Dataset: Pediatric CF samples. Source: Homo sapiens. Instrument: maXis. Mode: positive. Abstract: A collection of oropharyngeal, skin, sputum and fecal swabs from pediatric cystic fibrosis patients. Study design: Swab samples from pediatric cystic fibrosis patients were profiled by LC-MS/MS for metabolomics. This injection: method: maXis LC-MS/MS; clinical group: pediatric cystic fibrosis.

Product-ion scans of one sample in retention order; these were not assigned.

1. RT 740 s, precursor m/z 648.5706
S [50-100%]: 337.1033 | M [10-50%]: 255.2323; 338.1027 | W [0-10%]: 133.0979

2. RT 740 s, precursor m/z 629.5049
S [50-100%]: 345.2394; 629.5090 | M [10-50%]: 283.2614; 233.0748; 319.1843; 317.1700; 343.2323; 346.2426; 627.4772; 95.0844; 133.0993; 315.1640; 321.1948; 203.1799 | W [0-10%]: 151.1183; 344.2165; 260.1985; 356.2896; 320.1820; 316.1637; 149.0999; 183.1366

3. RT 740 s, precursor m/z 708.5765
S [50-100%]: 365.1350 | M [10-50%]: 639.4980; 366.1401; 361.2355; 279.1579 | W [0-10%]: 367.1390; 223.1334; 297.1663; 153.0898; 640.4884; 362.2346; 401.2345; 705.5528; 708.5851; 343.2312

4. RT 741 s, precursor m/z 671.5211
S [50-100%]: 387.2496; 671.5206 | M [10-50%]: 388.2526; 668.4539; 667.7858; 668.1187 | W [0-10%]: 669.5073; 301.1754

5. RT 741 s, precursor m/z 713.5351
S [50-100%]: 713.5275; 401.2300 | M [10-50%]: 403.2424; 711.5948; 711.4861; 687.1575; 293.2087; 207.1410; 309.2776; 555.3818; 643.4580; 710.5387; 402.2403; 125.0966; 140.1181; 266.1684; 322.2120; 104.0774; 149.1027; 151.1471; 668.7701; 251.2047

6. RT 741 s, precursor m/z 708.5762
S [50-100%]: 365.1343 | M [10-50%]: 366.1384; 361.2348 | W [0-10%]: 640.5038; 267.1537; 209.1170; 223.1313; 401.2334; 226.9573

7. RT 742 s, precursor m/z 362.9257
S [50-100%]: 105.0327; 163.0751 | M [10-50%]: 164.0779; 90.9778; 243.0993; 158.9637 | W [0-10%]: 206.1524; 106.0362; 128.9532; 217.1994; 123.0408

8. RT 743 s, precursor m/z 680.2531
S [50-100%]: 365.1350 | M [10-50%]: 337.1027; 366.1387; 338.1068

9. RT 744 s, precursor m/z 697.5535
S [50-100%]: 697.5564 | M [10-50%]: 695.5297; 695.5795; 387.2467 | W [0-10%]: 255.2309; 560.4991; 413.3015; 226.9512; 383.2187; 283.2605; 388.2419; 695.6378; 256.2405; 429.2827; 389.2521; 507.2756; 80.9856; 287.1522; 199.1521; 413.2603; 640.4941; 635.5003

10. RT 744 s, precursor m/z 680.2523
S [50-100%]: 365.1343 | M [10-50%]: 337.1019; 366.1371 | W [0-10%]: 338.1053; 367.1404

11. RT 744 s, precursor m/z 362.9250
S [50-100%]: 163.0759; 105.0342 | M [10-50%]: 243.0978 | W [0-10%]: 106.0258; 207.1374; 189.1266; 185.1249; 158.9634; 161.0166; 164.0767; 146.0308; 319.1430; 361.2308; 209.0723; 226.9648; 251.1087; 139.8333; 361.1753

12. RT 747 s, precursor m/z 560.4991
S [50-100%]: 560.4982 | M [10-50%]: 250.1424; 249.1454; 149.1328 | W [0-10%]: 192.1292; 193.1251; 245.1382; 558.4383; 558.4888; 184.8892

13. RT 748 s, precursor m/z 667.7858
S [50-100%]: 667.7878; 665.5673; 447.2967 | M [10-50%]: 117.0923; 505.3337; 409.2669; 389.2480; 563.3729; 467.3040; 233.1727; 621.4117; 186.1239; 365.1342; 244.1671; 175.1326; 665.5229; 313.1996; 331.2085; 380.2480; 291.2130; 622.4221; 438.2856

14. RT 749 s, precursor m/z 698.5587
S [50-100%]: 698.5588; 560.5001 | M [10-50%]: 561.5038; 696.5963; 283.2593; 695.5282; 695.5805; 696.5380; 385.2364 | W [0-10%]: 175.1502; 387.2505; 267.1569; 324.1976; 307.2578; 562.5190; 413.2582; 383.2190; 261.1244; 90.9794; 441.2927; 149.0924; 188.1662

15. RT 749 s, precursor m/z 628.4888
S [50-100%]: 560.5015; 561.5050 | M [10-50%]: 121.1026; 319.1815; 283.2542; 365.1391; 305.1681; 626.5107; 562.5084; 151.1092; 163.1503; 235.1790; 317.1700 | W [0-10%]: 342.2532; 345.2443; 628.4935; 151.0797; 179.1029; 119.0827; 289.1878; 346.2091; 345.2180

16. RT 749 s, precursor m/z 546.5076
S [50-100%]: 283.2617 | M [10-50%]: 284.2661; 133.0995 | W [0-10%]: 256.2333; 338.1057; 315.2538; 193.1266; 216.0377; 339.1109

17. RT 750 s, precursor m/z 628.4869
S [50-100%]: 560.4984; 345.2431 | M [10-50%]: 561.5048; 319.1862; 343.2321; 283.2557; 325.2024; 301.1728; 329.2038; 309.2684; 562.5075; 318.1169; 330.2139; 297.1754; 337.1071 | W [0-10%]: 343.1918; 147.0179; 560.5696; 229.1513; 559.6295; 148.9341; 341.1884

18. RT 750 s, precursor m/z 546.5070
S [50-100%]: 283.2633 | M [10-50%]: 337.1021; 107.0863; 284.2679; 233.0782; 227.1960 | W [0-10%]: 233.0245; 311.9745; 159.1176; 285.2723; 151.1040; 220.9411; 205.1487; 235.1249; 139.0760; 239.1021; 227.2838; 544.4387; 124.1169; 241.2099

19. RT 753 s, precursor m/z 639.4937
S [50-100%]: 637.5322 | M [10-50%]: 337.1024; 357.2372; 329.2083; 365.1392; 325.2000; 299.1610; 338.1074; 327.1951; 353.2451 | W [0-10%]: 355.2321; 637.4670; 623.6110; 213.1655; 210.1940; 201.1681; 230.9933; 635.0861; 147.1234; 201.1250; 343.2206; 329.4061

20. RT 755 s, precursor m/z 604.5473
S [50-100%]: 255.2296 | M [10-50%]: 365.1347 | W [0-10%]: 289.1797; 256.2364; 226.9510; 105.0742; 283.2622; 601.4717; 366.1398; 284.2705; 473.9664; 215.0693; 291.1989; 125.0635; 213.1640; 254.2205

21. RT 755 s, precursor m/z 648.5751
S [50-100%]: 337.1040; 255.2307 | M [10-50%]: 256.2338; 338.1093 | W [0-10%]: 283.2604; 307.1806

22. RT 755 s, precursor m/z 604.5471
S [50-100%]: 255.2306 | M [10-50%]: 256.2346; 365.1346; 261.1068 | W [0-10%]: 283.2596; 291.1908; 135.1274; 83.0872; 167.1181; 255.2025; 365.3094; 289.1767; 601.4762; 159.1220; 467.2994; 373.1924; 303.2386; 197.0840; 263.1180; 325.2089

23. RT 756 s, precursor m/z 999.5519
S [50-100%]: 337.1033 | M [10-50%]: 338.1064; 685.4329 | W [0-10%]: 686.4357

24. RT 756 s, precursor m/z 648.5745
S [50-100%]: 337.1030; 255.2314 | M [10-50%]: 256.2336; 338.1097 | W [0-10%]: 283.2660; 307.1863

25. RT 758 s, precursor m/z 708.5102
S [50-100%]: 365.1353; 551.3289; 663.4484; 607.3894 | M [10-50%]: 608.3891; 495.2644; 552.3328; 664.4532; 496.2686; 639.4946; 706.5785; 553.3341; 439.2029 | W [0-10%]: 705.5616; 366.1420; 151.1170; 337.0939; 684.5273; 663.5158; 609.3862; 183.1054; 640.4888

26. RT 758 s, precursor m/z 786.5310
S [50-100%]: 124.0871 | M [10-50%]: 184.0726; 307.2624; 123.0924; 125.0853; 445.2339; 784.6105 | W [0-10%]: 764.5314; 262.2582; 531.4160; 764.8856; 783.6174; 146.1115; 782.6561; 250.2525; 238.0850; 720.6284; 607.4232; 782.5829; 117.0890; 502.2918; 263.2612

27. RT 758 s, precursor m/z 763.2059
S [50-100%]: 117.0920; 233.1740; 157.1207; 175.1312 | M [10-50%]: 447.2904; 679.4611; 389.2494; 244.1658; 467.3063; 621.4361; 692.6081; 496.3300; 305.8651; 273.1862; 291.2132; 505.3290; 100.1111; 680.4786; 563.3726; 281.2466; 438.7877; 251.1801

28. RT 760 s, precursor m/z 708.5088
S [50-100%]: 365.1353; 607.3920; 551.3304; 663.4502; 495.2634 | M [10-50%]: 608.3896; 664.4531; 552.3292; 366.1370; 496.2610; 705.5576; 367.1401; 439.2033 | W [0-10%]: 706.5616; 639.4959; 217.1183; 609.4011; 297.1748; 708.5179; 551.4298; 267.1550; 640.4887

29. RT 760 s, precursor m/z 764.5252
S [50-100%]: 764.5276; 233.1738; 117.0922; 762.5540; 175.1336 | M [10-50%]: 496.3314; 100.1124; 525.3434; 737.5064; 505.3300; 447.2885; 762.6139; 761.6115; 389.2480; 761.5607; 215.1482; 563.3808; 409.2630; 235.1610; 621.4127; 438.2902; 663.4633

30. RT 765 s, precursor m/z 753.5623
S [50-100%]: 753.5702 | M [10-50%]: 751.5638; 750.6041; 749.5625; 751.4981; 233.1687; 251.2005; 283.2672; 255.2311; 175.1315; 469.2931; 148.1124; 185.1182; 329.2335; 430.3042; 692.6149; 751.6602 | W [0-10%]: 239.1479; 352.8999; 237.1618; 352.2278; 256.2328

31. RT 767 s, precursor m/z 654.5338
S [50-100%]: 337.1030 | M [10-50%]: 338.1065; 654.5334 | W [0-10%]: 317.1748; 592.4727; 652.5409; 339.1063; 652.5212; 591.4684

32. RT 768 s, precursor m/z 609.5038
S [50-100%]: 609.5029 | W [0-10%]: 256.2310; 607.5298; 255.2315; 327.2291; 299.1576; 226.9479; 206.1636; 365.1296; 337.1134; 301.1777; 481.9413; 267.1590; 90.9782; 257.2368; 245.1950; 526.3483; 207.0913; 381.3021; 309.1843; 217.2076; 105.0697

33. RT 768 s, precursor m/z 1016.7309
S [50-100%]: 1016.7303 | M [10-50%]: 233.1743; 1014.2503; 175.1310; 1014.7484; 1013.7462; 101.0973; 407.2959; 157.1264; 117.0904; 853.5714; 262.1958; 679.4551; 235.1703; 302.7082; 447.3016; 234.1790; 99.0770; 349.2631; 505.3264; 291.2163 | W [0-10%]: 195.1555

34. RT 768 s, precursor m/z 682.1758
S [50-100%]: 365.1331 | M [10-50%]: 337.1033; 663.4501; 366.1389; 175.1334; 233.1737; 447.2889; 117.0916; 607.3884; 338.1076; 505.3389; 664.4589; 679.4591; 621.4163 | W [0-10%]: 389.2477; 563.3696; 273.1856; 186.1265; 608.3926; 215.1430; 291.2160; 302.2091

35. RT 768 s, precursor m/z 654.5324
S [50-100%]: 337.1025 | M [10-50%]: 338.1077; 654.5363; 317.1716; 339.1087 | W [0-10%]: 183.0996; 307.2620; 651.5625; 369.2330; 652.5399; 153.0900

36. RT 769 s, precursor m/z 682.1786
S [50-100%]: 365.1346 | M [10-50%]: 337.1040; 366.1378; 663.4486; 175.1324; 233.1725; 117.0913; 447.2894; 505.3313; 679.4611; 389.2513; 338.1067; 664.4535; 157.1232; 291.2178 | W [0-10%]: 607.3860; 563.3746; 621.4213; 679.5411; 367.1388; 608.3959; 506.3380

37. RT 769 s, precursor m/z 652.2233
S [50-100%]: 337.1038 | M [10-50%]: 338.1071 | W [0-10%]: 255.2283; 295.1921

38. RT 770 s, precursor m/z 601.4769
S [50-100%]: 255.2314 | M [10-50%]: 317.2098; 283.2660; 365.1412; 219.0583; 261.1448 | W [0-10%]: 601.4843; 297.2754; 201.1747; 284.8444; 217.1201; 125.1054; 109.1025; 149.0960; 205.0488; 219.2042; 299.2116; 111.1150; 158.9655; 366.1493; 318.2283; 227.1975

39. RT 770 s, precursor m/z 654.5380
S [50-100%]: 337.1044 | M [10-50%]: 338.1058; 654.5361; 317.1700 | W [0-10%]: 651.5468; 183.0988; 283.2605; 339.1076; 652.5612; 153.0899; 652.5186

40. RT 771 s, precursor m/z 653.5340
S [50-100%]: 337.1044 | M [10-50%]: 653.5323; 338.1092 | W [0-10%]: 339.1103; 651.5602

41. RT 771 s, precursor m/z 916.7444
S [50-100%]: 309.2792 | M [10-50%]: 916.7535; 117.0897; 310.2810; 913.6722 | W [0-10%]: 914.6622; 311.2991; 389.2579; 135.1020; 783.5830; 158.9636; 465.3298; 97.0672; 365.1345; 119.0839; 162.1360; 229.1624; 404.2906; 335.2091; 195.1443; 615.5255; 217.1816

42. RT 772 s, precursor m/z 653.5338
S [50-100%]: 337.1038 | M [10-50%]: 653.5325; 338.1076 | W [0-10%]: 317.1674; 183.0982; 371.2520

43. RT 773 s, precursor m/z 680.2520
S [50-100%]: 365.1347 | M [10-50%]: 337.1026; 366.1374; 505.3306 | W [0-10%]: 175.1334; 447.2914; 117.0908; 563.3756; 621.4163; 389.2516; 551.3306; 409.2636; 495.2623; 115.0747; 338.1064

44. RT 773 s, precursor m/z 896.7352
S [50-100%]: 896.7325 | M [10-50%]: 894.6570; 365.1356; 893.6597; 283.2551; 894.7755; 420.8734; 496.8412; 247.8299; 175.1328; 512.4044 | W [0-10%]: 754.6030; 413.3114; 343.2613; 410.8749; 419.3340; 201.1588; 134.1046; 233.0787; 116.1088; 175.1973; 895.0231

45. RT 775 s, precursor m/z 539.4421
S [50-100%]: 227.1405; 539.4394 | M [10-50%]: 228.1432; 282.2780; 264.2734 | W [0-10%]: 256.2681; 299.2994; 281.2932; 281.0540; 261.1126; 283.2654

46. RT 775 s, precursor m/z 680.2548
S [50-100%]: 365.1346 | M [10-50%]: 337.1025; 366.1399; 563.3716 | W [0-10%]: 175.1322; 621.4195; 447.2939; 389.2498; 338.1061; 505.3331; 117.0917; 367.1422; 233.1768; 551.3228; 564.3740

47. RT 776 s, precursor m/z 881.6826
S [50-100%]: 365.1338 | M [10-50%]: 539.4442; 879.6600; 366.1402; 879.7135; 878.7305 | W [0-10%]: 427.2779; 97.1021; 540.4404; 149.1379; 311.2932; 599.4633; 662.5212; 877.7170; 157.1024; 365.1840; 137.0925; 810.6028; 470.2902; 566.4431; 226.9492; 674.4227

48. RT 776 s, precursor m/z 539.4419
S [50-100%]: 227.1394 | M [10-50%]: 539.4431; 228.1445 | W [0-10%]: 282.2794; 264.2658

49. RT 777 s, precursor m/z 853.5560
S [50-100%]: 337.1088; 539.4381 | M [10-50%]: 283.2609; 338.1096; 284.2628; 540.4437; 227.1414; 851.6429; 175.1321; 850.6918; 849.6841; 851.5921 | W [0-10%]: 851.7052; 595.4642; 201.1627; 849.6417; 447.2963; 566.4211; 155.1065; 678.6094; 177.1122; 99.0826

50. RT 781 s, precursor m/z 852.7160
S [50-100%]: 283.2618 | M [10-50%]: 337.1073; 849.6993; 284.2584; 117.0888; 850.6936; 226.9519; 90.9770; 539.4420 | W [0-10%]: 119.0854; 849.5934; 371.2472; 835.6757; 509.3486; 371.1012; 285.2591; 639.4721; 540.4447; 319.2646; 565.4216; 475.3545; 446.2828

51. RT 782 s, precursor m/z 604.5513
S [50-100%]: 255.2310 | M [10-50%]: 365.1359; 256.2309; 291.1929 | W [0-10%]: 283.2581; 233.1178; 602.4706; 297.2750; 396.3688; 299.2252; 265.2505; 284.2686

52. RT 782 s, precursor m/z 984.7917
S [50-100%]: 283.2608; 984.7964 | M [10-50%]: 133.0925; 981.7222; 981.7958; 131.0675 | W [0-10%]: 284.2651; 371.3129; 850.6724; 273.1895; 111.0766; 395.3569; 411.3225; 353.2372; 159.1018; 283.1815; 403.2601; 167.0519; 271.2622; 937.5776; 135.0994; 293.1923

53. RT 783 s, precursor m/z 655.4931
S [50-100%]: 338.1099; 307.2616; 337.1028; 499.4117 | M [10-50%]: 653.5264; 339.1119; 500.4178; 652.5471; 394.2934; 226.9477; 586.5184 | W [0-10%]: 317.1724; 166.0970; 183.0970; 177.0914; 123.1187; 89.0563; 341.2003; 343.2231; 191.1819; 553.4367; 329.2063

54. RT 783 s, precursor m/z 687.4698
S [50-100%]: 687.4675; 447.2915; 679.4613; 186.1236 | M [10-50%]: 621.4153; 117.0916; 505.3318; 389.2517; 563.3719; 438.2886; 233.1715; 380.2415; 685.5398; 157.1210; 291.2127; 313.1985; 409.7671; 409.2657; 175.1337; 496.3290; 564.3859; 215.1433

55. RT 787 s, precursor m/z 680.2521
S [50-100%]: 365.1341 | M [10-50%]: 337.1028; 366.1385 | W [0-10%]: 338.1065; 447.2863

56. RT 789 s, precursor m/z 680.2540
S [50-100%]: 365.1342 | M [10-50%]: 337.1038; 366.1377 | W [0-10%]: 338.1054

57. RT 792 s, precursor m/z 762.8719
S [50-100%]: 184.0727; 760.5804 | M [10-50%]: 226.9532; 737.5026; 175.1357; 291.2197; 759.5840; 157.1224; 445.2390; 117.0881; 233.1804; 108.0909; 409.2672; 621.4365; 306.2025; 679.4517; 619.4034; 577.5076; 352.9006; 177.1155; 525.8570; 420.8917

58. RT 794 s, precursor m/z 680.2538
S [50-100%]: 365.1343; 337.1036 | M [10-50%]: 366.1384; 338.1056

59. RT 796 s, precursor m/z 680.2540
S [50-100%]: 365.1342 | M [10-50%]: 337.1033; 366.1375 | W [0-10%]: 338.1070

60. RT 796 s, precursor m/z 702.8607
S [50-100%]: 226.9504 | M [10-50%]: 365.1330; 184.0726; 362.9214; 158.9625; 430.9144; 117.0910; 294.9349 | W [0-10%]: 90.9755; 364.2689; 218.8979; 90.9618; 99.0808; 337.0988; 97.0988; 265.2664; 123.1205; 407.2920; 279.2686; 227.9541

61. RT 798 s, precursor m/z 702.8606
S [50-100%]: 226.9493; 365.1359 | M [10-50%]: 184.0744; 362.9239; 300.8916; 158.9667; 385.0801; 306.8512 | W [0-10%]: 505.3346; 119.0539; 360.8256; 422.8886; 368.8798; 255.1489; 267.2790; 317.9066; 370.3293; 339.2907; 437.8719; 614.4572; 430.9238; 630.8068

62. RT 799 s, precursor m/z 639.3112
S [50-100%]: 325.1983; 337.1038 | M [10-50%]: 326.2051; 300.8855 | W [0-10%]: 338.1102; 320.8962; 407.8353; 227.0224; 442.8642; 288.9131; 295.1540; 481.1419; 368.8850; 454.7740; 188.0966; 436.8665; 399.2892; 106.9570; 453.2045; 232.9307; 312.8465; 158.9515

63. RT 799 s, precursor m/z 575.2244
S [50-100%]: 365.1317; 337.1013; 261.1081 | M [10-50%]: 262.1136; 338.1075 | W [0-10%]: 90.9804; 339.1078; 263.1196; 278.8964; 366.1362; 416.7379; 233.0767; 400.8753; 210.9035; 158.9605; 226.9544
